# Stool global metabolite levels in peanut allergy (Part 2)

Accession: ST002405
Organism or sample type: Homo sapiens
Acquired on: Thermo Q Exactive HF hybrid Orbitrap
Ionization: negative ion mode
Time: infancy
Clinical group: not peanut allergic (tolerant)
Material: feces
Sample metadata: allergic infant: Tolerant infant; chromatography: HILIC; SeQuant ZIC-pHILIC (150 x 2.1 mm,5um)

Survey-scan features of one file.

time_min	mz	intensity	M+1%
4.76	190.017	4.7e4	-
4.76	229.099	4.4e4	-
4.79	121.012	8.5e4	-
4.79	90.970	5.0e4	-
4.79	111.044	4.0e4	-
4.79	98.024	4.0e4	-
4.79	464.184	3.7e4	-
4.81	343.198	6.1e4	-
4.81	283.155	4.2e4	-
4.81	152.048	3.8e4	-
4.81	89.008	3.7e4	-
4.84	123.901	6.9e4	-
4.86	143.071	8.2e4	-
4.88	145.069	8.7e4	-
4.88	279.135	7.9e4	-
4.88	113.024	6.0e4	-
4.88	127.039	5.2e4	-
4.88	157.050	5.0e4	-
4.88	80.011	4.8e4	-
4.90	121.029	1.4e5	-
4.90	110.072	1.2e5	-
4.90	117.078	1.2e5	-
4.90	130.087	1.1e5	-
4.90	202.128	1.0e5	-
4.90	129.055	7.0e4	-
4.90	198.077	6.4e4	-
4.90	151.051	5.5e4	-
4.90	85.029	4.8e4	-
4.90	95.979	4.7e4	-
4.90	215.078	4.0e4	-
4.90	243.087	3.9e4	-
4.92	83.013	1.3e5	-
4.92	110.071	1.0e5	-
4.92	131.034	8.8e4	-
4.92	428.194	6.2e4	-
4.92	114.935	5.6e4	-
4.92	252.066	4.8e4	-
4.92	142.050	4.7e4	-
4.92	311.071	4.5e4	-
4.92	399.225	4.0e4	-
4.94	118.993	8.2e4	-
4.94	111.044	6.5e4	-
4.94	234.080	4.7e4	-
4.94	98.024	4.6e4	-
4.94	146.024	4.3e4	-
4.96	285.171	1.5e5	-
4.96	131.071	1.2e5	-
4.96	143.034	7.4e4	-
4.96	230.084	6.3e4	-
4.96	276.145	5.8e4	-
4.99	102.063	1.8e5	-
4.99	172.108	1.4e5	-
4.99	114.038	1.2e5	-
4.99	236.092	9.3e4	-
4.99	151.051	9.2e4	-
4.99	235.117	9.0e4	-
4.99	201.076	6.2e4	-
4.99	103.998	5.7e4	-
5.01	213.124	2.3e5	-
5.01	235.108	6.1e4	-
5.01	77.937	5.8e4	-
5.03	149.027	1.9e5	-
5.03	101.023	1.2e5	-
5.03	193.053	1.2e5	-
5.03	143.071	8.9e4	-
5.03	243.046	7.6e4	-
5.05	138.055	1.6e5	-
5.05	121.029	1.2e5	-
5.05	146.027	8.6e4	-
5.07	220.061	2.5e5	-
5.07	243.183	7.8e4	-
5.07	235.082	7.4e4	-
5.07	86.354	6.2e4	-
5.07	489.233	3.7e4	-
5.10	219.087	2.6e5	-
5.10	166.054	2.5e5	-
5.10	179.038	2.2e5	-
5.10	302.172	1.4e5	-
5.10	176.038	1.4e5	-
5.10	184.061	1.3e5	-
5.10	96.969	7.9e4	-
5.10	121.772	4.0e4	-
5.12	99.044	1.3e5	-
5.12	130.087	1.2e5	-
5.12	143.107	1.2e5	-
5.12	194.049	1.0e5	-
5.12	243.046	1.0e5	-
5.12	171.138	1.0e5	-
5.12	300.135	9.5e4	-
5.12	101.041	8.8e4	-
5.12	220.065	7.8e4	-
5.12	232.138	4.6e4	-
5.12	77.934	4.1e4	-
5.12	199.170	3.8e4	-
5.12	77.751	3.6e4	-
5.15	138.055	2.3e5	-
5.15	261.088	1.1e5	-
5.15	120.020	9.5e4	-
5.15	99.008	8.7e4	-
5.15	230.079	5.2e4	-
5.15	267.087	4.5e4	-
5.15	337.140	4.0e4	-
5.17	262.571	2.9e5	-
5.17	111.019	8.9e4	-
5.17	115.039	8.1e4	-
5.17	270.048	3.8e4	-
5.19	144.975	1.8e5	-
5.19	121.012	1.2e5	-
5.19	399.188	1.1e5	-
5.19	128.034	9.0e4	-
5.19	86.360	7.8e4	-
5.19	107.872	3.9e4	-
5.19	70.694	3.7e4	-
5.21	193.994	2.7e5	-
5.21	276.127	1.9e5	-
5.21	143.071	9.6e4	-
5.21	182.028	8.4e4	-
5.21	77.938	4.4e4	-
5.24	243.184	9.2e4	-
5.24	107.875	8.6e4	-
5.24	345.146	4.2e4	-
5.24	71.012	3.7e4	-
5.27	143.034	9.3e4	-
5.27	121.782	4.4e4	-
5.27	139.003	4.2e4	-
5.27	134.046	4.2e4	-
5.31	232.119	1.8e5	-
5.31	133.050	1.3e5	-
5.31	175.097	1.2e5	-
5.31	177.040	5.2e4	-
5.31	77.808	3.8e4	-
5.33	157.122	1.6e5	-
5.33	139.003	1.5e5	-
5.33	121.029	1.2e5	-
5.33	229.119	1.1e5	-
5.33	235.118	9.6e4	-
5.33	243.047	8.9e4	-
5.33	250.095	8.9e4	-
5.33	240.036	5.4e4	-
5.33	233.603	5.3e4	-
5.33	138.559	4.9e4	-
5.33	184.474	4.8e4	-
5.33	166.058	4.0e4	-
5.33	407.280	3.8e4	-
5.35	220.084	2.7e5	-
5.35	123.027	2.4e5	-
5.35	166.054	1.9e5	-
5.35	263.067	1.5e5	-
5.35	168.999	1.4e5	-
5.35	157.123	1.4e5	-
5.35	261.088	1.1e5	-
5.35	91.054	9.0e4	-
5.35	244.619	5.1e4	-
5.35	121.783	4.1e4	-
5.35	77.740	4.1e4	-
5.35	137.035	3.9e4	-
5.37	89.050	1.9e5	-
5.37	333.098	1.1e5	-
5.37	489.244	9.4e4	-
5.37	77.941	9.2e4	-
5.37	85.028	8.6e4	-
5.37	107.876	7.8e4	-
5.40	133.991	2.6e5	-
5.40	148.068	1.6e5	-
5.40	96.222	8.3e4	-
5.40	216.503	3.9e4	-
5.40	77.796	3.9e4	-
5.40	159.061	3.9e4	-
5.42	148.069	1.5e5	-
5.42	88.039	1.1e5	-
5.42	102.063	1.0e5	-
5.42	267.087	9.1e4	-
5.45	177.022	1.9e5	-
5.45	171.138	8.4e4	-
5.47	133.991	1.7e5	-
5.47	294.067	7.2e4	-
5.47	102.055	7.0e4	-
5.47	92.020	6.4e4	-
5.49	139.003	1.4e5	-
5.49	193.061	9.7e4	-
5.49	90.970	7.5e4	-
5.49	224.056	6.9e4	-
5.49	232.138	5.5e4	-
5.51	139.050	2.3e5	-
5.51	135.044	9.8e4	-
5.51	99.044	8.3e4	-
5.51	90.970	7.5e4	-
5.51	271.155	6.6e4	-
5.51	128.035	5.1e4	-
5.51	114.935	4.9e4	-
5.51	149.027	4.2e4	-
5.54	115.075	1.5e5	-
5.54	131.071	1.1e5	-
5.54	130.086	1.0e5	-
5.54	227.067	8.3e4	-
5.54	291.152	7.9e4	-
5.54	229.099	6.8e4	-
5.54	360.126	6.3e4	-
5.54	199.170	5.7e4	-
5.54	204.760	5.3e4	-
5.54	93.000	4.5e4	-
5.54	429.171	4.2e4	-
5.56	144.975	1.9e5	-
5.56	252.066	9.7e4	-
5.56	231.589	8.1e4	-
5.56	432.141	7.7e4	-
5.56	377.121	6.3e4	-
5.56	129.055	5.6e4	-
5.56	168.066	5.5e4	-
5.56	147.033	4.8e4	-
5.58	179.038	1.5e5	-
5.58	224.104	1.4e5	-
5.58	473.161	9.9e4	-
5.58	175.061	8.4e4	-
5.58	417.126	8.0e4	-
5.58	171.113	7.6e4	-
5.58	143.071	7.5e4	-
5.58	123.901	7.3e4	-
5.58	164.986	7.2e4	-
5.58	394.093	6.1e4	-
5.58	133.050	5.6e4	-
5.58	99.019	5.5e4	-
5.58	136.040	5.2e4	-
5.58	127.039	5.1e4	-
5.58	101.041	5.1e4	-
5.58	96.968	4.9e4	-
5.58	505.140	4.3e4	-
5.58	251.103	4.0e4	-
5.58	210.088	3.8e4	-
5.61	158.060	1.6e5	-
5.61	190.050	1.3e5	-
5.61	383.244	1.1e5	33
5.61	369.178	9.9e4	-
5.61	329.183	9.7e4	-
5.61	91.054	7.8e4	-
5.61	300.353	7.7e4	-
5.61	267.062	7.3e4	-
5.61	85.029	6.8e4	-
5.61	88.039	6.6e4	-
5.61	275.097	6.3e4	-
5.61	173.045	6.1e4	-
5.61	375.131	5.6e4	-
5.61	323.125	5.0e4	-
5.61	355.103	4.6e4	-
5.61	157.050	4.5e4	-
5.61	256.236	4.3e4	-
5.61	441.118	4.2e4	-
5.61	96.220	3.8e4	-
5.61	142.065	3.8e4	-
5.63	143.107	1.5e5	-
5.63	121.029	1.4e5	-
5.63	115.076	9.6e4	-
5.63	135.044	9.5e4	-
5.63	464.186	8.4e4	-
5.63	139.003	8.1e4	-
5.63	162.022	7.0e4	-
5.63	135.073	5.3e4	-
5.63	580.206	4.9e4	-
5.63	90.027	4.5e4	-
5.63	290.063	4.4e4	-
5.63	126.952	4.3e4	-
5.63	299.140	3.9e4	-
5.66	288.156	1.4e5	-
5.66	283.264	1.2e5	-
5.66	262.129	8.7e4	-
5.66	116.071	7.8e4	-
5.66	96.969	5.7e4	-
5.66	116.049	5.6e4	-
5.66	219.080	4.8e4	-
5.66	332.183	4.4e4	-
5.66	583.312	4.4e4	-
5.66	92.021	4.3e4	-
5.66	217.108	4.3e4	-
5.66	233.154	3.7e4	-
5.66	252.568	3.6e4	-
5.68	170.057	2.7e5	-
5.68	161.081	2.4e5	-
5.68	181.995	2.3e5	-
5.68	158.061	1.3e5	-
5.68	251.112	9.1e4	-
5.68	145.069	8.8e4	-
5.68	186.055	8.4e4	-
5.68	205.122	7.2e4	-
5.68	366.119	7.0e4	-
5.68	431.122	6.6e4	-
5.68	476.180	5.6e4	-
5.68	267.146	5.3e4	-
5.68	103.998	4.7e4	-
5.68	152.082	4.1e4	-
5.70	222.044	1.3e5	-
5.70	199.036	7.1e4	-
5.70	203.376	6.8e4	-
5.70	229.144	5.5e4	-
5.70	130.050	4.4e4	-
5.70	180.033	4.0e4	-
5.70	89.008	3.8e4	-
5.72	161.009	2.1e5	-
5.72	110.998	1.9e5	-
5.72	135.044	9.4e4	-
5.72	229.119	7.5e4	-
5.72	114.067	5.6e4	-
5.72	337.089	4.6e4	-
5.72	116.050	4.5e4	-
5.72	113.023	4.4e4	-
5.72	374.105	4.1e4	-
5.72	117.018	3.7e4	-
5.75	475.177	2.2e5	-
5.75	93.033	1.8e5	-
5.75	225.088	1.1e5	-
5.75	135.011	7.9e4	-
5.75	223.046	6.4e4	-
5.75	98.024	5.3e4	-
5.75	163.043	4.7e4	-
5.75	178.080	4.1e4	-
5.75	205.018	4.0e4	-
5.75	251.614	3.8e4	-
5.77	103.057	3.0e5	-
5.77	111.040	2.6e5	-
5.77	161.007	2.6e5	-
5.77	166.054	2.4e5	-
5.77	277.119	2.2e5	-
5.77	257.114	1.6e5	-
5.77	264.051	1.6e5	-
5.77	318.167	1.2e5	-
5.77	261.062	9.9e4	-
5.77	213.088	9.7e4	-
5.77	316.094	8.5e4	-
5.77	102.055	8.2e4	-
5.77	175.080	7.6e4	-
5.77	162.022	7.1e4	-
5.77	112.016	7.1e4	-
5.77	316.100	5.8e4	-
5.77	101.023	4.7e4	-
5.77	244.112	4.7e4	-
5.77	129.091	4.0e4	-
5.77	224.041	3.9e4	-
5.77	174.985	3.8e4	-
5.79	143.034	1.9e5	-
5.79	93.034	1.8e5	-
5.79	182.093	1.2e5	-
5.79	151.012	1.1e5	-
5.79	126.997	8.6e4	-
5.79	151.011	8.0e4	-
5.79	186.056	7.9e4	-
5.79	129.055	5.3e4	-
5.79	323.098	5.2e4	-
5.79	95.979	4.5e4	-
5.79	114.068	4.1e4	-
5.79	171.102	3.8e4	-
5.79	436.192	3.7e4	-
5.81	103.021	2.8e5	-
5.81	222.077	2.4e5	-
5.81	144.975	2.3e5	-
5.81	182.093	1.3e5	-
5.81	181.053	9.2e4	-
5.81	220.064	8.2e4	-
5.81	214.072	7.1e4	-
5.81	251.088	4.8e4	-
5.81	160.561	4.1e4	-
5.81	161.531	3.8e4	-
5.81	397.223	3.8e4	-
5.83	239.049	2.3e5	30
5.83	265.093	1.9e5	-
5.83	370.115	1.4e5	11
5.83	125.035	1.1e5	-
5.83	121.029	1.1e5	-
5.83	135.044	1.0e5	-
5.83	143.071	9.9e4	-
5.83	116.071	9.4e4	-
5.83	153.019	8.0e4	-
5.83	83.013	7.5e4	-
5.83	221.066	7.2e4	-
5.83	229.119	7.1e4	-
5.83	114.055	6.4e4	-
5.83	248.114	5.7e4	-
5.83	85.029	5.5e4	-
5.83	195.002	5.2e4	-
5.83	99.044	4.9e4	-
5.83	278.123	4.2e4	-
5.83	168.066	4.1e4	-
5.83	328.086	4.0e4	-
5.83	289.160	3.7e4	-
5.83	114.038	3.6e4	-
5.85	131.071	1.7e5	-
5.85	115.076	1.0e5	-
5.85	262.075	1.0e5	-
5.85	189.095	8.3e4	-
5.85	350.145	4.5e4	-
5.85	332.067	4.4e4	-
5.85	112.039	3.7e4	-
5.88	143.107	1.3e5	-
5.88	130.087	1.2e5	-
5.88	106.040	5.0e4	-
5.88	284.125	4.1e4	-
5.88	160.061	4.0e4	-
5.88	117.019	4.0e4	-
5.90	152.035	1.1e5	-
5.90	165.004	5.7e4	-
5.90	186.040	3.8e4	-
5.90	318.182	3.7e4	-
